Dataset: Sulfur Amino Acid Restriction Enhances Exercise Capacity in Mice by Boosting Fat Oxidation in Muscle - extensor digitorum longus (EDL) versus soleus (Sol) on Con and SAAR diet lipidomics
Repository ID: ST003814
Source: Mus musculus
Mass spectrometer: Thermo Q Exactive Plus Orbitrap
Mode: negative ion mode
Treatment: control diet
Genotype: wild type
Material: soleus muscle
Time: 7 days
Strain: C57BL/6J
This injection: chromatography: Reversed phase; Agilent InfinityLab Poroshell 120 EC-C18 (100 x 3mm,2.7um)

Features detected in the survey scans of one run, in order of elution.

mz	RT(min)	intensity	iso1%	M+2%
399.312	7.93	4.8e4	-	-
539.395	7.93	1.7e4	-	-
339.400	7.95	5.9e4	-	-
555.323	7.95	5.5e4	-	-
485.349	7.95	3.8e4	-	-
374.292	7.95	3.7e4	-	-
329.213	7.95	3.2e4	-	-
223.207	7.95	2.7e4	-	-
271.835	7.95	1.8e4	-	-
631.470	7.97	1.1e5	38	-
273.135	7.97	1.1e5	-	-
683.324	7.97	8.2e4	46	-
607.425	7.97	5.4e4	-	-
731.432	7.97	4.0e4	-	-
367.231	7.97	3.3e4	-	-
338.996	7.97	2.8e4	-	-
406.310	7.97	2.1e4	-	-
451.343	7.97	2.1e4	-	-
222.843	7.97	1.8e4	-	-
220.873	7.97	1.6e4	-	-
634.445	8.00	1.2e5	36	-
313.275	8.00	9.1e4	-	-
660.350	8.00	4.7e4	-	-
315.182	8.00	2.7e4	-	-
483.369	8.00	2.6e4	-	-
331.140	8.00	2.5e4	-	-
269.838	8.00	1.9e4	-	-
455.166	8.00	1.7e4	-	-
355.177	8.00	1.7e4	-	-
462.299	8.00	1.6e4	-	-
602.347	8.02	1.8e5	37	-
479.313	8.02	1.2e5	28	-
455.338	8.02	7.4e4	-	-
452.294	8.02	7.4e4	-	-
416.318	8.02	5.5e4	45	-
343.285	8.02	5.2e4	-	-
708.350	8.02	3.7e4	-	-
576.300	8.02	2.0e4	-	-
540.331	8.02	1.9e4	-	-
655.465	8.02	1.6e4	-	-
